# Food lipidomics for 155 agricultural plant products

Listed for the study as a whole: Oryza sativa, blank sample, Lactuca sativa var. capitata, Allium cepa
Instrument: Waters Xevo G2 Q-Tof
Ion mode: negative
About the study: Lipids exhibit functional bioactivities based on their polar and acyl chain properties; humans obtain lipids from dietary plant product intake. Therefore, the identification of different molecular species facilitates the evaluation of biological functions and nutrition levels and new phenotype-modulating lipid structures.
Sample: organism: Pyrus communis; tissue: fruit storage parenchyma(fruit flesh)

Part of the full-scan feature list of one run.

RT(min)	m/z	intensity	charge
3.67	730.556	3.5e2	-
3.67	671.457	3.1e2	-
3.67	299.204	3.0e2	-
3.67	840.436	1.9e2	-
3.67	200.856	2.4e2	-
3.67	221.839	2.1e2	-
3.67	121.043	1.4e2	-
3.67	794.554	1.4e2	-
3.68	789.513	4.2e2	-
3.68	155.038	3.5e2	-
3.69	115.009	3.6e2	-
3.69	891.481	2.3e2	-
3.70	1001.578	2.4e2	-
3.70	130.040	1.8e2	-
3.70	1035.559	2.9e2	-
3.70	1529.987	2.2e2	-
3.70	936.471	1.8e2	-
3.72	937.596	4.3e2	-
3.73	918.497	3.5e2	-
3.73	1097.574	3.0e2	1
3.73	101.932	2.0e2	-
3.74	953.469	2.4e2	-
3.74	791.535	2.2e2	-
3.75	693.457	4.2e2	-
3.75	670.459	3.9e2	-
3.75	107.022	3.3e2	-
3.76	320.713	3.7e2	-
3.76	821.526	1.5e2	-
3.77	848.581	1.6e2	-
3.77	159.977	1.4e2	-
3.77	124.052	1.2e2	-
3.79	1472.061	3.7e2	-
3.79	813.533	2.5e2	-
3.81	892.397	4.9e2	-
3.82	1450.041	1.3e2	-
3.83	692.449	4.8e2	-
3.83	765.508	2.9e2	-
3.84	844.480	3.0e2	-
3.85	683.468	4.9e2	-
3.85	846.423	3.5e2	-
3.85	322.717	3.1e2	-
3.86	686.493	3.9e2	-
3.87	767.538	1.7e2	-
3.87	138.019	1.3e2	-
3.88	115.006	3.0e2	-
3.89	733.525	3.2e2	-
3.89	123.056	1.2e2	-
3.90	979.577	1.6e2	-
3.90	136.059	1.4e2	-
3.91	732.526	3.0e2	-
3.92	761.556	5.2e2	1
3.92	714.551	4.8e2	-
3.92	724.505	3.1e2	-
3.94	750.521	4.6e2	-
3.94	935.479	4.4e2	-
3.94	694.466	2.2e2	-
3.94	672.468	1.5e2	-
3.94	772.521	1.3e2	-
3.94	752.530	1.2e2	-
3.96	784.510	4.4e2	-
3.96	973.596	2.9e2	-
3.96	784.528	2.6e2	-
3.97	974.622	1.7e2	-
3.97	320.710	1.1e2	-
3.97	838.539	5.0e2	1
3.97	812.530	3.0e2	-
3.97	894.557	2.9e2	-
3.97	936.530	1.3e2	-
3.98	801.561	4.8e2	1
3.98	811.511	3.8e2	-
3.99	845.549	5.0e2	-
3.99	823.540	3.4e2	-
3.99	914.563	2.8e2	-
4.00	878.521	4.6e2	1
4.00	846.570	4.0e2	-
4.00	865.581	3.7e2	-
4.00	760.512	2.6e2	-
4.00	319.227	1.6e2	-
4.01	694.449	1.8e2	-
4.01	864.580	1.7e2	-
4.02	839.437	1.6e2	-
4.02	841.584	1.6e2	-
4.04	700.484	4.6e2	-
4.04	1598.068	1.6e2	-
4.05	863.568	2.5e2	-
4.05	134.032	1.5e2	-
4.05	833.512	1.2e2	-
4.07	975.640	2.8e2	-
4.07	122.039	1.2e2	-
4.09	1014.575	4.3e2	-
4.09	864.565	2.6e2	-
4.09	101.930	1.5e2	-
4.11	793.554	5.1e2	-
4.11	320.714	1.8e2	-
4.11	159.973	1.7e2	-
4.12	1027.624	2.0e2	-
4.13	1006.617	4.1e2	-
4.13	109.038	3.6e2	-
4.13	1002.630	2.1e2	-
4.13	1003.660	1.7e2	-
4.13	1031.627	1.6e2	-
4.14	776.542	2.3e2	-
4.14	322.709	1.8e2	-
4.15	299.200	3.8e2	-
4.15	1039.592	2.2e2	-
4.15	148.052	2.1e2	-
4.15	121.037	1.2e2	-
4.15	917.546	3.1e2	-
4.15	821.555	1.8e2	-
4.15	123.057	1.7e2	-
4.15	116.924	1.6e2	-
4.16	854.517	3.0e2	-
4.16	710.895	1.8e2	-
4.19	157.927	1.6e2	-
4.21	694.464	1.7e2	-
4.22	1561.098	3.6e2	-
4.22	744.542	1.9e2	-
4.24	871.555	2.6e2	-
4.24	976.629	2.3e2	-
4.24	847.563	1.5e2	-
4.26	1586.113	3.3e2	-
4.26	1587.141	3.2e2	-
4.26	1456.026	3.0e2	-
4.26	142.883	2.1e2	-
4.28	863.561	3.2e2	-
4.28	687.500	3.0e2	-
4.30	749.532	4.6e2	-
4.30	942.565	2.3e2	-
4.31	841.575	2.2e2	-
4.32	881.561	2.4e2	-
4.32	1003.636	1.4e2	-
4.33	813.546	4.9e2	-
4.33	846.580	4.8e2	-
4.33	793.527	3.9e2	1
4.33	870.577	3.4e2	-
4.33	881.533	3.0e2	-
4.33	966.627	1.9e2	-
4.33	121.034	1.8e2	-
4.34	917.620	5.1e2	-
4.34	956.606	3.7e2	-
4.34	146.878	3.4e2	-
4.34	694.454	2.2e2	-
4.34	1455.043	1.6e2	-
4.35	299.203	4.6e2	-
4.35	786.519	3.4e2	-
4.35	107.026	2.9e2	-
4.35	1016.591	2.7e2	-
4.35	831.603	2.3e2	-
4.36	766.541	3.8e2	-
4.36	888.491	1.4e2	-
4.36	855.593	2.4e2	-
4.37	827.554	4.2e2	-
4.37	716.520	2.8e2	-
4.37	1104.592	1.3e2	-
4.38	180.843	4.9e2	-
4.38	831.575	3.8e2	-
4.38	142.880	2.8e2	-
4.38	913.545	2.2e2	-
4.38	102.932	1.9e2	-
4.38	789.538	3.7e2	-
4.38	982.617	2.8e2	-
4.38	814.564	2.0e2	-
4.38	844.580	1.8e2	-
4.38	897.564	1.7e2	-
4.38	485.281	1.2e2	-
4.38	130.037	1.2e2	-
4.39	299.202	4.4e2	-
4.39	788.546	4.3e2	-
4.39	692.434	4.2e2	-
4.39	144.879	2.8e2	-
4.39	115.000	2.4e2	-
4.39	122.035	2.3e2	-
4.39	322.715	1.7e2	-
4.39	115.007	2.0e2	-
4.39	1261.719	1.2e2	-
4.39	886.536	3.3e2	-
4.39	889.600	2.6e2	-
4.39	144.918	1.3e2	-
4.40	167.877	1.5e2	-
4.40	134.033	4.0e2	-
4.40	121.039	3.8e2	-
4.40	1103.620	2.9e2	-
4.40	867.596	2.4e2	-
4.40	1058.641	1.5e2	-
4.41	770.524	3.1e2	-
4.41	136.051	2.0e2	-
4.41	754.434	1.5e2	-
4.41	1041.604	4.5e2	-
4.42	817.566	4.5e2	-
4.42	822.557	2.4e2	-
4.42	917.557	2.1e2	-
4.42	115.004	4.4e2	-
4.42	795.547	4.2e2	-
4.42	872.580	3.5e2	-
4.42	697.481	4.1e2	-
4.42	942.557	3.2e2	-
4.42	820.582	2.1e2	-
4.42	101.934	1.7e2	-
4.42	123.053	1.6e2	-
4.43	827.567	4.4e2	-
4.43	916.520	2.4e2	-
4.43	320.718	2.7e2	-
4.44	106.039	5.0e2	-
4.44	992.647	3.1e2	-
4.44	943.633	2.3e2	1
4.44	148.052	1.8e2	-
4.44	137.010	1.2e2	-
4.44	411.390	1.2e2	-
4.45	795.556	3.3e2	-
4.45	740.540	2.9e2	-
4.45	191.018	2.2e2	-
4.45	790.541	1.4e2	-
4.46	857.537	2.4e2	-
4.46	919.553	2.0e2	-
4.46	893.593	2.0e2	-
4.46	1588.140	1.5e2	-
4.47	865.579	1.3e2	-
4.47	1586.159	1.2e2	-
4.48	142.883	3.4e2	-
4.48	144.923	1.7e2	-
4.48	730.536	1.5e2	-
4.49	136.050	4.9e2	-
4.49	796.543	3.4e2	-
4.50	718.524	5.0e2	-
4.50	1476.118	2.0e2	-
4.51	144.878	3.5e2	-
4.51	797.559	2.5e2	-
4.51	195.814	1.9e2	-
4.52	823.568	3.6e2	-
4.53	918.550	4.1e2	-
4.53	144.883	2.7e2	-
4.54	892.604	2.5e2	1
4.54	770.573	1.2e2	-
4.55	670.451	5.2e2	-
4.56	912.520	2.5e2	-
4.56	322.715	2.3e2	-
4.56	101.933	2.0e2	-
4.57	874.596	2.9e2	-
4.57	795.552	4.0e2	-
4.57	872.559	3.9e2	-
4.57	819.560	1.9e2	-
4.57	810.535	1.6e2	-
4.58	629.852	1.5e2	-
4.58	883.565	1.2e2	-
4.58	697.469	4.6e2	-
4.58	882.579	2.9e2	-
4.58	944.564	2.7e2	-
4.59	843.587	4.0e2	-
4.59	795.541	2.0e2	-
4.59	121.037	2.5e2	-
4.60	882.548	3.3e2	-
4.60	182.841	3.2e2	-
4.60	1528.113	2.3e2	-
4.60	195.811	2.0e2	-
4.60	197.811	1.7e2	-
4.60	134.893	1.2e2	-
4.61	803.564	4.8e2	-
4.61	840.502	3.4e2	-
4.61	714.513	2.3e2	-
4.61	978.524	1.5e2	-
4.62	900.547	3.3e2	-
4.63	811.536	2.3e2	-
4.63	191.018	2.1e2	-
4.63	148.052	1.7e2	-
4.63	898.582	4.4e2	-
4.63	945.568	4.0e2	-
4.63	144.879	3.1e2	-
4.63	187.938	1.9e2	-
4.63	694.451	4.5e2	-
4.63	692.432	4.3e2	-
4.63	322.712	3.6e2	-
4.63	842.476	2.9e2	-
4.63	836.533	1.2e2	-
4.64	822.558	4.8e2	-
4.64	1529.141	2.6e2	-
4.64	137.010	1.7e2	-
4.64	873.569	2.9e2	-
4.64	845.580	1.8e2	-
4.64	960.569	1.2e2	-
4.65	827.553	4.9e2	-
4.65	769.553	4.1e2	-
4.65	197.808	2.6e2	-
4.65	135.022	2.6e2	-
4.65	844.606	4.2e2	-
4.65	849.585	2.5e2	-
4.65	843.474	2.3e2	-
4.65	797.577	1.9e2	-
4.65	843.590	1.6e2	-
4.66	856.536	1.5e2	-
4.66	817.577	1.7e2	-
4.67	697.487	5.1e2	-
4.67	693.447	5.0e2	-
4.67	883.541	2.9e2	-
4.67	857.604	2.9e2	-
4.67	134.031	2.6e2	-
4.67	698.476	2.4e2	-
4.67	833.595	3.3e2	-
4.68	320.716	3.5e2	-
4.68	367.362	2.1e2	-
4.68	137.012	2.0e2	-
4.68	982.627	2.0e2	-
4.68	672.461	2.0e2	-
4.69	826.568	3.2e2	1
4.70	324.719	3.2e2	-
4.70	572.502	2.9e2	-
4.70	322.716	2.6e2	-
4.70	199.806	2.3e2	-
4.70	732.452	2.1e2	-
4.71	819.603	2.5e2	-
4.71	840.583	2.2e2	-
4.71	993.652	4.5e2	-
4.71	792.535	1.8e2	-
4.71	121.041	1.7e2	-
4.71	869.615	1.4e2	-
4.72	693.445	5.0e2	-
4.72	801.567	1.9e2	-
4.72	107.028	1.6e2	-
4.72	981.638	4.8e2	-
4.72	159.976	3.2e2	-
4.72	142.886	2.7e2	-
4.72	197.810	2.7e2	-
4.72	136.051	1.2e2	-
4.73	857.602	2.2e2	-
4.73	123.057	1.6e2	-
4.73	856.622	4.4e2	-
4.73	916.534	2.4e2	-
4.73	821.570	3.6e2	-
4.73	982.627	2.9e2	-
4.73	945.652	2.7e2	-
4.73	115.005	2.5e2	-
4.73	846.569	1.2e2	-
4.74	1009.651	3.3e2	-
4.74	322.722	3.0e2	-
4.74	1105.637	1.8e2	-
4.74	774.603	4.9e2	-
4.74	848.578	3.5e2	-
4.74	142.878	2.4e2	-
4.74	934.521	2.3e2	-
4.74	191.019	1.4e2	-
4.74	776.603	1.2e2	-
4.74	187.942	1.2e2	-
4.75	806.579	2.9e2	-
4.75	115.918	1.2e2	-
4.75	803.565	3.0e2	-
4.75	698.480	1.6e2	-
4.75	983.614	1.2e2	-
4.76	818.594	4.1e2	-
4.76	134.036	2.6e2	-
4.76	941.566	2.2e2	-
4.76	899.538	1.5e2	-
4.76	823.567	1.3e2	-
4.76	857.594	3.4e2	-
4.76	826.554	2.8e2	-
4.76	795.555	1.4e2	-
4.76	136.053	2.0e2	-
4.76	812.534	1.5e2	-
4.76	115.924	1.5e2	-
4.77	692.437	3.9e2	-
4.77	822.572	2.5e2	-
4.77	107.023	2.2e2	-
4.78	144.879	3.2e2	-
4.78	942.554	2.9e2	-
4.78	806.584	3.7e2	-
4.78	300.206	2.8e2	-
4.78	882.562	2.4e2	-
4.78	856.530	1.4e2	-
4.79	820.560	4.8e2	-
4.79	299.199	3.3e2	-
4.79	137.008	1.7e2	-
4.79	142.887	1.2e2	-
4.79	197.810	3.8e2	-
4.79	195.810	2.7e2	-
4.79	116.928	2.2e2	-
4.79	324.715	1.4e2	-
4.80	768.555	4.1e2	-
4.80	144.881	4.2e2	-
4.80	945.586	1.2e2	-
4.80	822.560	1.4e2	-
4.81	322.717	2.2e2	-
4.82	912.624	3.9e2	-
4.82	847.587	3.7e2	-
4.82	805.577	3.2e2	-
4.82	769.553	3.0e2	-
4.82	948.666	2.8e2	-
4.82	159.972	3.0e2	-
4.82	106.040	1.8e2	-
4.82	994.487	1.8e2	-
4.82	912.602	4.7e2	-
4.82	219.841	3.9e2	-
4.82	199.805	3.6e2	-
4.83	918.628	3.9e2	-
4.83	322.709	3.2e2	-
4.83	840.576	2.9e2	-
4.83	928.633	2.0e2	-
4.83	976.627	3.3e2	-
4.83	901.561	1.3e2	-
4.84	144.880	2.3e2	-
4.84	899.664	1.9e2	-
4.85	832.608	5.1e2	-
4.85	1017.695	3.9e2	-
